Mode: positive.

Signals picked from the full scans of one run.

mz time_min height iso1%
112.963 9.21 2.4e1 -
182.988 9.23 1.7e1 -
117.962 9.23 1.6e1 -
184.989 9.24 2.0e1 -
241.894 9.24 1.8e1 -
201.011 9.24 1.5e1 -
111.986 9.25 2.9e1 -
158.003 9.25 2.2e1 -
100.511 9.26 2.9e1 -
277.184 9.26 2.8e1 -
115.968 9.26 1.8e1 -
130.969 9.27 5.5e1 -
111.519 9.27 2.0e1 -
113.967 9.28 7.9e1 -
128.954 9.29 5.4e1 -
169.979 9.30 1.7e1 -
155.001 9.33 2.4e1 -
111.984 9.34 2.1e1 -
115.966 9.35 3.5e1 -
186.961 9.38 5.1e1 -
111.523 9.39 2.1e1 -
141.965 9.40 7.1e1 -
288.292 9.40 2.2e1 -
128.955 9.41 5.7e1 -
141.962 9.44 7.8e1 -
186.963 9.45 4.5e1 -
182.986 9.45 1.8e1 -
100.510 9.46 3.1e1 -
115.971 9.46 2.3e1 -
111.519 9.46 1.8e1 -
112.959 9.46 1.7e1 -
241.891 9.47 2.5e1 -
316.293 9.49 2.8e1 -
111.984 9.51 2.1e1 -
143.962 9.51 1.9e1 -
169.989 9.51 1.6e1 -
154.999 9.52 2.5e1 -
186.965 9.60 4.7e1 -
130.970 9.62 5.1e1 -
139.991 9.62 3.5e1 -
182.986 9.63 2.6e1 -
154.993 9.65 3.1e1 -
112.958 9.67 1.8e1 -
194.118 9.69 2.4e1 -
275.205 9.70 3.7e1 -
293.216 9.72 2.6e1 -
186.961 9.72 4.7e1 -
111.520 9.77 2.4e1 -
140.999 9.78 1.6e1 -
184.984 9.79 2.5e1 -
139.990 9.81 3.0e1 -
154.996 9.81 2.2e1 -
110.020 9.82 4.1e1 -
111.983 9.83 2.2e1 -
143.965 9.83 2.3e1 -
182.988 9.84 1.9e1 -
114.975 9.84 1.5e1 -
141.964 9.86 7.1e1 -
111.524 9.88 2.1e1 -
113.967 9.91 7.0e1 -
159.972 9.91 1.5e1 -
241.887 9.93 2.0e1 -
100.512 9.95 2.9e1 -
387.195 9.98 1.8e1 -
139.993 10.00 2.8e1 -
154.999 10.00 2.1e1 -
159.969 10.00 1.7e1 -
115.965 10.04 2.4e1 -
241.886 10.04 2.1e1 -
460.274 10.08 8.0e1 -
446.264 10.09 4.8e1 -
184.989 10.09 2.4e1 -
502.294 10.09 2.0e1 -
523.280 10.09 1.5e1 -
318.307 10.11 6.5e1 20
110.020 10.11 3.9e1 -
143.967 10.11 1.8e1 -
111.521 10.11 2.5e1 -
115.968 10.12 2.5e1 -
143.962 10.14 2.2e1 -
186.965 10.16 4.7e1 -
169.976 10.17 1.5e1 -
337.241 10.18 7.7e1 -
182.984 10.18 2.3e1 -
297.241 10.18 2.2e1 -
360.317 10.19 7.5e1 -
128.955 10.22 4.5e1 -
139.994 10.22 3.0e1 -
1032.552 10.23 3.7e1 -
141.962 10.24 7.0e1 -
241.888 10.24 2.1e1 -
156.978 10.25 2.0e1 -
186.964 10.26 4.7e1 -
271.064 10.26 1.8e1 -
154.997 10.27 2.2e1 -
297.246 10.28 2.8e1 -
111.986 10.28 2.7e1 -
347.310 10.28 1.8e1 -
253.225 10.28 1.7e1 -
135.120 10.29 5.5e1 -
191.182 10.29 3.6e1 -
697.428 10.31 1.5e1 -
243.216 10.32 5.1e1 -
365.651 10.32 1.8e1 -
1043.533 10.33 4.6e1 111
368.650 10.33 3.5e1 -
1370.788 10.33 3.3e1 -
715.338 10.33 3.3e1 -
1043.017 10.33 2.6e1 -
702.349 10.33 2.6e1 -
728.297 10.33 2.6e1 -
568.245 10.33 2.5e1 -
734.287 10.33 1.7e1 -
593.253 10.33 1.5e1 -
571.249 10.33 6.7e1 -
366.650 10.33 4.7e1 -
733.299 10.33 3.5e1 -
1375.732 10.33 2.3e1 -
731.799 10.34 2.3e1 -
404.347 10.37 4.5e1 -
390.333 10.38 5.2e1 -
186.964 10.40 3.5e1 -
143.964 10.40 2.2e1 -
141.001 10.40 1.8e1 -
112.961 10.40 1.6e1 -
182.985 10.41 2.4e1 -
113.969 10.42 4.9e1 -
184.988 10.42 2.4e1 -
1032.534 10.43 1.7e1 82
478.300 10.44 3.5e1 -
141.963 10.46 6.8e1 -
130.970 10.46 3.9e1 -
154.995 10.46 1.8e1 -
469.143 10.46 1.8e1 -
617.247 10.49 4.7e1 -
412.225 10.49 4.7e1 -
181.124 10.49 2.9e1 -
546.291 10.49 1.8e1 -
452.250 10.50 7.4e1 -
287.628 10.50 1.7e1 -
111.983 10.54 2.3e1 -
139.994 10.55 4.7e1 -
480.310 10.55 2.1e1 -
113.014 10.56 1.8e1 -
115.971 10.57 2.9e1 -
279.233 10.59 2.1e1 -
677.390 10.60 6.2e1 -
366.158 10.60 5.2e1 -
243.215 10.60 5.2e1 20
1043.542 10.60 4.1e1 -
1044.031 10.60 3.6e1 -
728.299 10.60 2.8e1 -
734.309 10.60 2.0e1 -
269.178 10.60 1.8e1 -
697.398 10.60 1.8e1 -
366.152 10.60 5.2e1 -
571.250 10.60 3.1e1 -
673.305 10.60 2.4e1 -
285.124 10.60 2.3e1 -
568.237 10.60 1.9e1 -
741.276 10.60 1.6e1 -
368.155 10.61 5.5e1 40
569.251 10.61 3.6e1 -
1406.665 10.61 2.1e1 -
186.965 10.62 4.4e1 -
112.519 10.64 1.7e1 -
468.320 10.65 6.9e1 -
113.018 10.65 1.7e1 -
154.992 10.66 1.9e1 -
617.284 10.66 1.7e1 -
450.236 10.68 2.0e1 -
575.208 10.68 1.9e1 -
141.961 10.69 5.6e1 -
128.955 10.69 4.4e1 -
392.186 10.69 1.6e1 -
182.981 10.71 2.1e1 -
141.003 10.71 1.5e1 -
617.252 10.73 3.5e1 -
452.246 10.74 8.1e1 -
521.330 10.74 3.2e1 -
545.281 10.74 2.8e1 -
287.126 10.74 1.5e1 -
412.216 10.75 4.3e1 -
493.289 10.75 3.1e1 -
158.965 10.77 7.9e1 -
113.967 10.78 5.9e1 -
241.886 10.78 2.5e1 -
182.988 10.82 2.0e1 -
139.990 10.85 4.5e1 -
115.968 10.85 3.0e1 -
1016.546 10.87 2.2e1 -
117.960 10.87 1.5e1 -
113.020 10.87 1.4e1 -
130.971 10.88 3.8e1 -
186.961 10.88 3.5e1 -
169.985 10.92 1.8e1 -
1046.571 10.92 1.4e1 -
102.093 10.92 1.4e1 -
158.005 10.93 1.6e1 -
139.995 10.95 4.0e1 -
